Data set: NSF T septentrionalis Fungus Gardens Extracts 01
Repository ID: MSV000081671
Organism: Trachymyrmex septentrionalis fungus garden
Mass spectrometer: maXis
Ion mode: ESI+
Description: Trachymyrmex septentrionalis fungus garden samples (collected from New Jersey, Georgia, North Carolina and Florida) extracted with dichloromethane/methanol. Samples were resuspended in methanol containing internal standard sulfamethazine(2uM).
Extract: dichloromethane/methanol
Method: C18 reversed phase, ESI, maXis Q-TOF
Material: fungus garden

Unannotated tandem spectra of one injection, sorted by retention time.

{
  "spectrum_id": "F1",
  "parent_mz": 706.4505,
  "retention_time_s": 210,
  "MZ": [703.402,702.400,427.256,411.256,395.265,393.247,367.277,365.961,326.214,314.197,313.193,312.191,297.199,296.196,277.090,268.200,215.139,197.128],
  "relInt": [11,4,4,6,17,14,5,4,4,4,22,100,8,27,4,3,28,10]
}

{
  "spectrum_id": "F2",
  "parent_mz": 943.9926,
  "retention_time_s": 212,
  "MZ": [943.989,942.443,805.801,721.110,690.225,639.149,597.127,553.204,502.220,485.718,480.488,424.474,371.035,347.131,341.178,326.206,283.134,211.145],
  "relInt": [100,6,7,6,7,9,7,6,7,7,14,6,9,7,7,6,10,7]
}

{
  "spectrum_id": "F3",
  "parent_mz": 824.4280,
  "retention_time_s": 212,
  "MZ": [824.424,822.018,819.077,748.383,727.187,705.042,697.317,688.520,677.520,668.000,621.352,604.746,532.036,361.195,345.187,333.169,283.148,269.133],
  "relInt": [100,79,25,18,19,19,17,17,24,18,40,19,19,19,23,17,20,18]
}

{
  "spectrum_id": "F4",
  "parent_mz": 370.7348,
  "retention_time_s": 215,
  "MZ": [358.662,337.115,324.169,313.862,311.141,309.041,307.040,277.150,273.195,265.996,250.003,238.965,236.168,233.069,222.016,201.038,195.121,173.130],
  "relInt": [89,64,68,70,87,61,59,64,84,100,85,62,73,62,73,68,58,77]
}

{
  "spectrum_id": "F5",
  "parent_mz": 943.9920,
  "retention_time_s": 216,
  "MZ": [943.987,902.009,893.176,846.120,791.569,787.300,705.030,692.307,627.797,620.540,590.588,589.599,576.747,480.284,437.090,397.986,341.184,270.156],
  "relInt": [100,15,9,9,10,10,10,10,10,10,11,10,10,10,14,10,11,11]
}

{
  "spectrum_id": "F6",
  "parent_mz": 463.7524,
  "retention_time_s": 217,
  "MZ": [456.275,455.267,441.459,441.255,400.242,358.208,350.144,342.182,339.160,330.220,273.166,263.140,246.126,245.114,227.103,217.128,209.095,197.130],
  "relInt": [30,41,13,12,16,14,12,51,12,11,12,14,19,100,14,12,14,12]
}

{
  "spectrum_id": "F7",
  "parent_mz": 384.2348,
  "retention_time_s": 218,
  "MZ": [360.193,353.081,310.773,305.135,301.268,293.069,288.148,283.064,276.111,270.153,260.118,225.132,212.099,212.069,205.133,203.121,186.126,183.150],
  "relInt": [8,7,10,8,7,8,8,7,8,8,7,7,7,8,100,8,7,13]
}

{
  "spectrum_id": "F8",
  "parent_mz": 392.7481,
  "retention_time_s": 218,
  "MZ": [390.139,360.212,349.181,324.105,318.172,317.027,309.048,308.189,306.058,302.136,295.118,267.106,263.138,255.073,239.146,227.138,221.141,218.868],
  "relInt": [54,100,59,43,44,47,45,39,40,74,47,52,45,35,44,53,45,44]
}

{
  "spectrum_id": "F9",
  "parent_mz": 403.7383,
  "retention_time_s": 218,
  "MZ": [381.700,381.193,359.195,343.131,331.182,323.161,306.158,297.985,287.148,284.138,262.120,240.121,235.149,235.121,229.116,227.067,218.094,205.093],
  "relInt": [68,100,44,23,30,22,37,26,52,28,43,62,23,23,25,24,38,28]
}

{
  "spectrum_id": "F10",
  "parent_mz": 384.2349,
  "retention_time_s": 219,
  "MZ": [352.163,338.129,316.995,299.134,282.162,264.984,252.066,246.067,239.064,235.004,214.870,211.124,205.131,203.115,201.062,184.152,183.148,178.121],
  "relInt": [8,8,9,8,8,11,9,7,8,8,8,8,100,7,7,15,18,13]
}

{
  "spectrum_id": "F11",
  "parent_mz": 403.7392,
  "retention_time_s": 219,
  "MZ": [386.232,381.197,341.129,335.773,325.108,317.191,283.810,283.120,264.152,262.138,261.137,248.126,240.116,238.862,231.095,222.153,211.087,196.083],
  "relInt": [51,59,70,79,50,87,67,59,86,100,91,62,62,65,59,50,62,59]
}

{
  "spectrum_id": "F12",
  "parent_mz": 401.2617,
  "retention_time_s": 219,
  "MZ": [399.215,391.167,386.193,383.113,381.682,381.194,378.693,360.170,306.159,283.140,261.135,233.068,223.164,210.088,202.143,196.088,184.072,171.152],
  "relInt": [65,51,46,47,97,63,47,46,48,66,100,94,46,45,46,89,59,45]
}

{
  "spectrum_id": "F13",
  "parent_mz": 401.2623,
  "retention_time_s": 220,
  "MZ": [386.258,381.703,329.252,324.136,323.135,305.163,305.020,271.935,267.089,261.134,258.010,245.095,242.114,240.116,228.122,225.126,217.045,198.076],
  "relInt": [47,46,46,51,57,51,44,57,43,100,60,62,52,54,42,48,48,66]
}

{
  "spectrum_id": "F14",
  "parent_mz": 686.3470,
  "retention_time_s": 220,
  "MZ": [686.348,581.247,574.284,573.261,544.229,540.211,527.253,488.737,483.101,476.222,461.272,458.234,458.132,429.083,348.189,340.193,326.206,314.169],
  "relInt": [100,3,4,19,3,3,3,3,4,3,4,3,3,3,4,4,5,4]
}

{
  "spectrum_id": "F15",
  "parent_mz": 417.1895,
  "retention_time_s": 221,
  "MZ": [417.187,373.690,373.186,372.684,363.678,360.147,359.668,352.165,350.682,337.168,316.114,270.124,249.103,240.032,225.131,204.110,197.058,196.078],
  "relInt": [12,29,38,100,11,10,18,12,10,17,10,14,22,10,12,10,11,11]
}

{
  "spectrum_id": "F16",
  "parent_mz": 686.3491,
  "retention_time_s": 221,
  "MZ": [686.348,645.808,642.733,574.291,573.264,568.110,543.238,419.220,383.199,333.130,327.220,326.206,280.208,266.086,265.094,263.143,252.163,201.128],
  "relInt": [100,3,3,5,20,3,3,3,3,3,3,6,3,2,3,5,3,3]
}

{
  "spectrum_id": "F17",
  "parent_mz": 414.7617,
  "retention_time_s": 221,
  "MZ": [409.180,392.117,373.199,372.684,364.166,363.684,346.681,301.088,290.135,279.143,270.142,263.135,260.053,249.097,247.125,233.076,215.139,210.154],
  "relInt": [13,20,13,100,16,16,13,13,13,14,13,13,19,13,18,16,12,13]
}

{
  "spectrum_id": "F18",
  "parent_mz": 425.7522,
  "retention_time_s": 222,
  "MZ": [403.711,403.208,394.207,356.110,349.187,340.127,322.856,305.156,283.110,260.937,259.084,235.115,221.138,218.097,203.081,196.090,177.112,175.119],
  "relInt": [26,100,25,24,23,21,25,27,22,21,28,23,27,29,23,36,27,21]
}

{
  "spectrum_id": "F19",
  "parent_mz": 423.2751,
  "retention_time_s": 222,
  "MZ": [403.706,403.207,375.207,365.143,354.183,347.176,345.670,328.161,321.168,287.164,282.101,275.057,262.123,241.037,240.114,205.094,191.007,177.107],
  "relInt": [100,84,54,42,49,42,50,88,48,60,74,58,52,44,44,50,42,58]
}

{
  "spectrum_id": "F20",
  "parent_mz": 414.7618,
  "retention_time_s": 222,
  "MZ": [395.209,373.178,372.696,364.176,359.670,359.024,327.041,307.057,293.136,276.135,248.105,247.127,243.135,223.075,219.027,212.971,197.134,188.095],
  "relInt": [55,100,76,71,59,49,64,50,52,63,53,48,49,75,52,48,76,50]
}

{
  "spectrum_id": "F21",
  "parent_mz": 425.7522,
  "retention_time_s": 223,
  "MZ": [404.210,403.205,391.212,342.166,339.220,327.137,325.023,305.155,291.151,262.136,252.078,247.241,244.102,221.138,217.105,211.143,179.104,178.115],
  "relInt": [28,100,32,28,26,46,32,25,26,84,32,28,31,23,36,39,23,26]
}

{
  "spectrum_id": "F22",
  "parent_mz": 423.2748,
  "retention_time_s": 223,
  "MZ": [421.189,420.145,403.207,393.992,381.697,378.204,372.171,366.153,353.232,351.671,326.217,319.151,311.128,306.154,284.135,262.128,240.135,177.126],
  "relInt": [72,78,82,73,68,67,60,72,100,68,61,72,70,66,69,94,65,76]
}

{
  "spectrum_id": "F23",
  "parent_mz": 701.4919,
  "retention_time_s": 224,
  "MZ": [701.493,697.372,681.533,651.833,586.359,555.160,514.053,483.290,483.195,433.474,429.672,415.995,395.151,347.075,309.119,263.137,229.132,226.117],
  "relInt": [100,5,7,6,6,5,6,5,6,7,6,7,5,6,5,5,6,8]
}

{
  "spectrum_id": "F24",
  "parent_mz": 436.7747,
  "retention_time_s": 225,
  "MZ": [391.125,372.124,357.072,351.658,337.204,331.135,326.208,308.109,305.161,305.110,305.007,294.171,266.958,261.142,229.153,215.136,213.125,177.112],
  "relInt": [32,30,37,29,33,32,63,30,45,36,34,28,30,31,100,36,32,74]
}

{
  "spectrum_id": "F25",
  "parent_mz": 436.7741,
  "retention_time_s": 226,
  "MZ": [418.235,395.167,389.163,365.155,357.178,352.158,351.671,349.135,326.211,325.179,309.154,290.153,260.993,253.980,251.138,236.143,232.101,225.103],
  "relInt": [56,81,64,56,61,64,69,65,100,58,58,61,79,62,57,58,81,70]
}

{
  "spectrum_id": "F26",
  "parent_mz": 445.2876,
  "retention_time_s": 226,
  "MZ": [430.996,425.223,403.228,385.220,366.683,333.078,312.971,306.986,281.099,276.054,273.134,260.930,259.088,229.125,218.101,216.071,198.122,168.109],
  "relInt": [65,82,67,58,70,57,75,77,63,66,58,52,53,60,61,80,58,100]
}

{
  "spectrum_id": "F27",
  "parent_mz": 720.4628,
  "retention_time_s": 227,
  "MZ": [677.951,615.221,573.267,425.263,395.260,367.273,327.210,326.206,313.191,297.202,296.194,294.178,229.153,216.098,215.142,207.972,205.081,197.129],
  "relInt": [7,6,6,7,12,9,26,100,8,15,73,7,36,8,10,7,7,18]
}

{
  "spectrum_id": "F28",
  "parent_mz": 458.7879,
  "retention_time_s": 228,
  "MZ": [443.184,424.926,408.276,403.988,401.677,341.202,339.188,333.246,323.153,305.160,275.101,271.951,258.042,246.003,227.171,226.117,215.126,211.146],
  "relInt": [46,58,62,65,61,100,44,41,47,44,52,56,51,58,52,68,61,81]
}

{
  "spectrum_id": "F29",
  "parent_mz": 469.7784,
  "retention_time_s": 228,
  "MZ": [447.234,425.236,409.168,383.181,375.209,365.143,349.184,331.212,316.187,313.215,310.193,306.142,286.922,262.128,240.112,193.052,177.108,167.095],
  "relInt": [100,34,31,36,48,32,31,38,31,37,32,30,31,31,33,40,42,30]
}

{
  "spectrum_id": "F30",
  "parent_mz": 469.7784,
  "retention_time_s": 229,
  "MZ": [463.249,447.226,437.233,435.202,391.179,375.197,370.657,331.215,314.164,292.135,240.147,240.107,230.096,218.079,215.139,197.114,196.097,177.113],
  "relInt": [97,51,55,69,60,88,78,54,56,52,54,60,51,57,78,79,72,100]
}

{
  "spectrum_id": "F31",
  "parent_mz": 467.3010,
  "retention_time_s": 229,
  "MZ": [457.299,451.199,447.731,447.231,430.084,416.737,401.209,392.206,294.060,284.002,244.127,239.146,235.121,221.132,202.064,185.019,184.074,177.112],
  "relInt": [40,31,73,100,34,36,35,32,36,37,37,38,33,50,32,36,32,32]
}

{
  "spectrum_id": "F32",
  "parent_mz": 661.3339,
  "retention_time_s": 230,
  "MZ": [658.346,564.290,480.577,464.202,418.213,417.213,371.203,371.152,362.205,361.192,360.189,350.667,320.162,283.119,264.142,263.138,252.139,245.132],
  "relInt": [10,15,10,12,22,87,15,9,8,29,24,9,29,9,25,100,8,16]
}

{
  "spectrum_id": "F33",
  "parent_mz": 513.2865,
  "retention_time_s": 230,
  "MZ": [486.266,472.292,456.268,455.270,453.213,358.209,355.162,343.186,342.180,330.213,246.129,245.114,242.150,231.156,227.100,217.134,209.095,199.144],
  "relInt": [7,30,14,55,10,13,7,8,55,7,23,100,11,8,11,13,7,13]
}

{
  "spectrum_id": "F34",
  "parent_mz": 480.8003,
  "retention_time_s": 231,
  "MZ": [479.255,377.094,375.201,349.155,326.204,324.954,296.160,246.148,245.123,243.103,229.155,227.180,222.138,221.139,213.120,199.094,186.118,179.124],
  "relInt": [36,30,44,32,65,36,35,34,29,29,100,46,29,46,30,53,35,29]
}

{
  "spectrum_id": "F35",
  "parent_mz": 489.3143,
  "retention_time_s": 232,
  "MZ": [482.287,469.335,447.250,442.944,429.661,376.769,361.160,357.262,336.130,311.115,309.091,280.160,278.038,276.123,268.201,264.106,255.093,219.129],
  "relInt": [70,64,100,71,94,77,72,74,73,69,71,63,74,64,72,77,78,84]
}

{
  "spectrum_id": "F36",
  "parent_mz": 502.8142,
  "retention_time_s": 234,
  "MZ": [465.205,440.233,436.223,420.188,418.230,393.211,375.183,373.173,347.716,340.172,333.034,330.092,305.164,284.171,255.108,245.155,235.108,222.139],
  "relInt": [75,87,91,77,95,78,75,74,100,71,85,92,70,70,73,69,76,75]
}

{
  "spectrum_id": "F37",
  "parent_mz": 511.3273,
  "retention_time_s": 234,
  "MZ": [491.267,479.256,476.247,464.199,441.493,424.474,422.181,410.095,408.086,394.222,391.188,348.997,327.212,312.192,283.141,195.127,178.122,175.091],
  "relInt": [100,57,56,74,54,52,56,62,51,64,62,74,59,49,50,59,68,53]
}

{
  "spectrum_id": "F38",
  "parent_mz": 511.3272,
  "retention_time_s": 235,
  "MZ": [509.239,480.226,472.291,463.261,445.203,428.222,410.100,400.845,397.654,391.133,374.144,326.203,325.939,245.095,213.094,212.155,199.950,178.115],
  "relInt": [77,88,77,89,67,80,89,92,80,68,85,99,96,68,100,72,93,73]
}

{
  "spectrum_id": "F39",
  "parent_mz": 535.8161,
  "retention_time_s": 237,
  "MZ": [505.185,479.248,402.080,394.201,373.789,361.234,355.080,349.190,337.113,336.961,326.208,323.020,283.161,257.114,229.152,221.140,215.121,188.105],
  "relInt": [35,44,37,35,37,35,35,43,36,38,100,41,34,47,82,80,41,33]
}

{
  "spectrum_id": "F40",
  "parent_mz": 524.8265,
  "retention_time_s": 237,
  "MZ": [446.724,430.046,421.216,409.203,395.461,388.898,386.476,362.189,358.823,323.204,291.186,264.126,253.104,208.139,201.108,184.133,177.141,177.111],
  "relInt": [49,50,53,52,49,54,63,59,61,67,50,51,56,55,58,53,51,100]
}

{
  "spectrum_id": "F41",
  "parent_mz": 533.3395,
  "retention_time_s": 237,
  "MZ": [525.294,478.224,460.962,438.185,391.134,385.208,381.101,369.124,327.974,326.203,296.014,234.175,229.153,221.137,215.151,213.125,199.092,177.112],
  "relInt": [30,31,33,33,38,30,35,37,31,93,31,31,100,36,36,39,30,76]
}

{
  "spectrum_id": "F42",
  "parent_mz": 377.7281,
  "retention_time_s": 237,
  "MZ": [375.217,368.261,367.268,365.257,360.193,297.195,296.197,294.184,268.199,264.138,263.139,229.040,217.137,208.046,198.134,197.129,184.134,169.116],
  "relInt": [4,5,10,6,8,16,100,7,4,6,24,4,7,6,7,63,5,4]
}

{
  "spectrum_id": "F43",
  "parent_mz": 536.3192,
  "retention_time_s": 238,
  "MZ": [522.287,517.099,515.733,482.224,460.485,459.677,441.167,437.236,433.205,423.076,393.218,364.204,327.210,326.205,304.135,295.989,229.154,195.124],
  "relInt": [17,18,16,17,22,19,17,30,17,32,18,20,17,86,23,21,100,22]
}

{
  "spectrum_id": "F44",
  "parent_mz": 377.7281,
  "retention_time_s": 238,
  "MZ": [367.267,365.255,360.187,323.230,320.935,297.201,296.196,295.201,294.181,272.032,263.140,260.975,250.030,229.037,217.087,201.060,197.130,175.007],
  "relInt": [28,14,15,7,9,15,100,9,25,7,27,8,6,7,8,7,29,10]
}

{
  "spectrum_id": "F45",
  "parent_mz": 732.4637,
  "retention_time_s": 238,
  "MZ": [729.431,726.834,524.890,426.278,407.266,393.157,380.278,379.268,341.695,328.216,327.214,326.208,309.201,308.200,280.212,238.104,229.155,209.129],
  "relInt": [5,3,3,3,8,3,4,3,3,8,20,100,8,22,4,3,27,13]
}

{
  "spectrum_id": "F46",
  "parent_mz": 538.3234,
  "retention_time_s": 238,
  "MZ": [535.790,535.305,466.206,423.022,421.297,355.130,327.205,326.262,326.207,295.944,230.153,229.153,225.097,221.133,217.131,202.123,183.089,177.111],
  "relInt": [27,24,25,22,20,22,25,21,100,23,44,80,20,26,22,20,20,35]
}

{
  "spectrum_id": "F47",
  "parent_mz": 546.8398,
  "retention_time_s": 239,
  "MZ": [545.299,466.269,459.191,455.195,427.233,422.155,411.371,401.686,393.220,392.235,382.002,378.136,327.206,245.144,240.113,217.103,199.123,177.110],
  "relInt": [51,54,67,52,62,62,57,54,63,76,57,56,78,51,63,49,100,56]
}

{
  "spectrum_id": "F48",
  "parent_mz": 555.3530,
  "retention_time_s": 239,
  "MZ": [544.583,536.799,532.499,510.111,479.234,455.279,441.270,413.682,309.187,298.097,287.145,223.159,221.139,213.125,209.129,199.127,195.111,177.116],
  "relInt": [46,50,46,45,56,47,76,46,100,46,66,60,49,52,56,49,47,87]
}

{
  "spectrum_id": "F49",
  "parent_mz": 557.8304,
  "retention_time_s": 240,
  "MZ": [548.241,522.710,448.439,447.065,445.226,408.202,404.894,388.150,383.933,356.130,349.185,344.193,327.200,275.931,252.154,241.098,213.121,211.145],
  "relInt": [56,60,73,60,100,71,62,63,65,58,63,64,96,62,56,56,91,68]
}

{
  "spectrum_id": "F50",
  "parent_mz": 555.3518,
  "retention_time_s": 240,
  "MZ": [536.293,491.340,478.708,466.461,442.973,440.671,438.046,410.174,395.984,376.201,367.200,338.161,294.146,293.133,272.160,232.181,215.146,213.119],
  "relInt": [89,97,100,100,75,70,83,72,74,72,76,70,72,70,87,94,76,89]
}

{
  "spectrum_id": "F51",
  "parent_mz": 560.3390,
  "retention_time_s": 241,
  "MZ": [557.795,557.304,483.239,464.220,453.183,448.199,440.274,414.254,386.473,347.171,333.080,295.149,287.687,285.086,245.115,235.091,229.158,219.134],
  "relInt": [68,68,56,55,66,73,56,100,66,65,69,58,71,58,57,63,61,73]
}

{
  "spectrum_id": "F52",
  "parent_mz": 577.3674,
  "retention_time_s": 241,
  "MZ": [567.307,492.212,480.118,449.000,400.679,356.178,356.142,354.170,351.214,351.171,349.180,338.036,331.116,303.088,262.110,221.078,200.027,177.110],
  "relInt": [47,44,51,51,51,44,55,47,52,46,100,43,44,47,52,49,47,63]
}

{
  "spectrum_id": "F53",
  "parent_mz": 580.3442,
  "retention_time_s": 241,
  "MZ": [547.558,424.982,419.219,413.049,386.478,341.697,331.177,309.193,307.115,273.159,260.166,249.108,245.125,232.126,219.076,210.115,188.100,166.089],
  "relInt": [36,37,45,35,34,30,33,52,39,34,32,34,34,48,30,100,89,54]
}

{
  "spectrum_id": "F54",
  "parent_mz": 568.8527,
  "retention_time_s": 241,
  "MZ": [567.272,545.780,499.759,435.231,431.238,404.712,404.486,394.674,376.131,342.180,331.195,307.070,295.059,282.178,267.113,227.017,222.136,215.136],
  "relInt": [68,85,72,82,73,100,73,73,77,69,68,77,90,82,68,73,88,66]
}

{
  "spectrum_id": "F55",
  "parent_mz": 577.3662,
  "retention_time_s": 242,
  "MZ": [541.211,504.966,481.270,451.192,413.159,393.196,374.999,358.212,351.195,350.974,309.197,265.158,249.122,243.002,217.157,199.128,188.104,177.111],
  "relInt": [46,57,45,45,58,72,51,44,59,59,48,45,45,54,50,78,67,100]
}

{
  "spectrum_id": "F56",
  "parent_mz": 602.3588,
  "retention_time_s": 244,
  "MZ": [541.274,524.919,523.285,511.210,508.297,507.276,477.211,448.152,442.275,437.231,435.228,371.170,361.187,360.196,253.100,221.129,201.111,177.114],
  "relInt": [44,45,39,46,40,43,45,39,40,39,39,57,45,69,45,46,39,100]
}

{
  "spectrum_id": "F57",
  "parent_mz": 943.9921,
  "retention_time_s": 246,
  "MZ": [943.995,902.008,639.425,622.602,618.166,536.223,452.233,431.042,425.468,424.484,421.354,395.157,366.146,355.696,311.181,232.082,207.096,195.103],
  "relInt": [100,18,8,10,7,7,8,7,10,8,13,7,8,14,7,10,8,9]
}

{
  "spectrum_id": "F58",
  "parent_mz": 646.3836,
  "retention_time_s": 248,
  "MZ": [634.778,614.753,594.942,562.792,473.266,449.433,448.263,428.905,408.498,395.132,352.820,331.172,326.216,218.111,188.108,177.114,175.098,166.089],
  "relInt": [40,39,41,45,39,39,46,46,39,47,48,42,47,44,44,53,38,100]
}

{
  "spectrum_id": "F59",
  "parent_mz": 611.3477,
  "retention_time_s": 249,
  "MZ": [585.334,584.328,583.323,555.329,554.334,486.266,455.266,427.270,395.265,393.248,355.160,342.184,296.195,295.187,247.117,246.118,245.114,197.128],
  "relInt": [8,10,42,5,5,5,13,6,9,6,10,9,26,8,7,13,100,9]
}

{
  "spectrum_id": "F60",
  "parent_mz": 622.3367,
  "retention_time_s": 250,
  "MZ": [622.336,620.347,585.314,572.586,517.160,493.328,493.151,490.039,449.963,396.271,368.722,355.159,297.196,296.192,246.118,245.136,245.111,197.131],
  "relInt": [42,34,44,32,30,45,34,39,32,35,38,53,36,75,36,31,46,100]
}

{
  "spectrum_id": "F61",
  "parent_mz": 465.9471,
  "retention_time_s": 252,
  "MZ": [464.259,452.897,439.213,439.083,428.999,420.232,417.132,391.189,391.163,387.960,380.194,375.212,328.159,311.092,282.165,248.948,233.003,228.117],
  "relInt": [73,65,85,58,71,89,62,76,63,61,61,95,60,69,62,100,84,60]
}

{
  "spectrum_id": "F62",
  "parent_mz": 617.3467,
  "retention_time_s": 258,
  "MZ": [584.323,583.322,555.322,486.278,472.297,455.269,427.276,407.264,356.158,342.184,308.202,301.200,246.134,246.112,245.111,243.174,217.130,209.127],
  "relInt": [33,100,12,11,18,34,16,44,12,29,41,12,16,28,67,12,21,42]
}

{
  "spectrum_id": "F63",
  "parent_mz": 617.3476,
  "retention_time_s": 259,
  "MZ": [584.324,583.321,567.312,555.335,473.294,455.286,427.270,407.261,392.152,385.215,342.184,309.191,308.199,301.188,280.177,245.113,217.090,209.128],
  "relInt": [23,56,18,24,15,24,25,37,14,14,28,27,39,14,23,100,15,24]
}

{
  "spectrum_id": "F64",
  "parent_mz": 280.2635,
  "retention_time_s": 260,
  "MZ": [280.265,272.854,265.074,255.085,251.043,237.054,222.189,219.055,210.219,198.853,174.068],
  "relInt": [100,10,10,12,5,9,13,7,8,8,16]
}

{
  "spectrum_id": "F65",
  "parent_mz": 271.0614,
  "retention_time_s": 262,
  "MZ": [271.060,256.258,253.050,243.067,229.084,226.059,216.091,215.070,206.052,200.043,195.051,191.164,183.050,181.040],
  "relInt": [100,6,9,39,7,9,17,26,9,5,7,6,12,8]
}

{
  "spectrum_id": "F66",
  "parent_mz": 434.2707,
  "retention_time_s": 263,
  "MZ": [396.269,395.264,394.250,393.248,367.272,342.181,306.164,298.204,297.196,296.198,295.180,294.180,279.171,245.128,223.111,197.132,195.137,184.139],
  "relInt": [20,100,9,24,14,9,5,5,9,83,6,16,10,6,5,38,5,9]
}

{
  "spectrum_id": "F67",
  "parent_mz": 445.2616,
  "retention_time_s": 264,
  "MZ": [406.898,396.273,395.264,393.252,392.986,383.168,382.180,379.176,369.155,367.263,342.178,337.160,296.199,294.182,284.147,281.020,212.159,197.128],
  "relInt": [36,27,100,61,30,27,34,29,28,52,25,38,100,28,26,25,34,69]
}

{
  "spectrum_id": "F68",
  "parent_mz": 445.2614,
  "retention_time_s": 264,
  "MZ": [396.353,395.266,393.246,390.837,381.862,365.167,355.153,334.913,324.789,314.182,296.199,294.035,273.998,250.806,243.060,217.129,197.131,195.111],
  "relInt": [39,100,45,40,52,46,73,54,60,38,90,38,40,41,37,54,82,37]
}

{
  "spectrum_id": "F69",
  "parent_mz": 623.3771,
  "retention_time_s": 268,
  "MZ": [590.992,541.085,507.275,504.328,475.267,428.890,413.267,409.166,405.999,398.119,390.157,381.122,309.197,287.041,214.050,187.093,180.134,177.120],
  "relInt": [85,75,80,92,81,88,79,77,100,75,80,75,80,97,94,92,83,96]
}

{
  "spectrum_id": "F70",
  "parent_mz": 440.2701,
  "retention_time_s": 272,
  "MZ": [416.198,409.285,408.270,407.265,379.277,376.219,359.188,314.194,310.196,308.201,303.116,280.200,280.120,279.171,252.021,245.129,209.127,195.108],
  "relInt": [7,10,27,100,9,11,6,8,7,55,7,15,6,8,8,13,57,9]
}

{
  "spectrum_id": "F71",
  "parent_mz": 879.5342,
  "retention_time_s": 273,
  "MZ": [879.523,573.346,572.342,504.322,475.285,474.279,473.276,455.271,408.270,407.268,376.225,360.190,342.178,309.199,308.196,279.174,245.127,209.127],
  "relInt": [2,3,4,3,4,31,100,2,3,7,6,2,4,3,10,2,2,4]
}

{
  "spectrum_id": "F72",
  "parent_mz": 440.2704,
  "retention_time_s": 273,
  "MZ": [409.269,408.268,407.264,379.267,376.247,342.178,309.202,308.197,280.214,280.174,279.173,276.124,248.975,217.129,211.137,210.132,209.129,197.136],
  "relInt": [5,20,100,13,6,9,7,60,5,5,7,4,6,7,5,6,81,5]
}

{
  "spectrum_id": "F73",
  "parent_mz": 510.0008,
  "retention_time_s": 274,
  "MZ": [489.491,453.940,442.484,436.733,433.948,433.474,433.113,432.933,427.027,395.482,386.477,362.952,357.900,328.195,292.079,287.198,233.069,209.994],
  "relInt": [46,77,72,53,70,53,50,64,52,100,76,75,48,48,53,45,60,48]
}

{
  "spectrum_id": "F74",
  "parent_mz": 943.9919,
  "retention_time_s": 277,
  "MZ": [943.997,902.030,819.140,806.372,805.414,781.790,759.377,733.829,658.638,558.920,535.145,489.980,480.701,479.515,451.697,424.469,354.146,295.237],
  "relInt": [100,22,7,8,8,8,7,7,9,7,8,8,9,10,12,23,10,9]
}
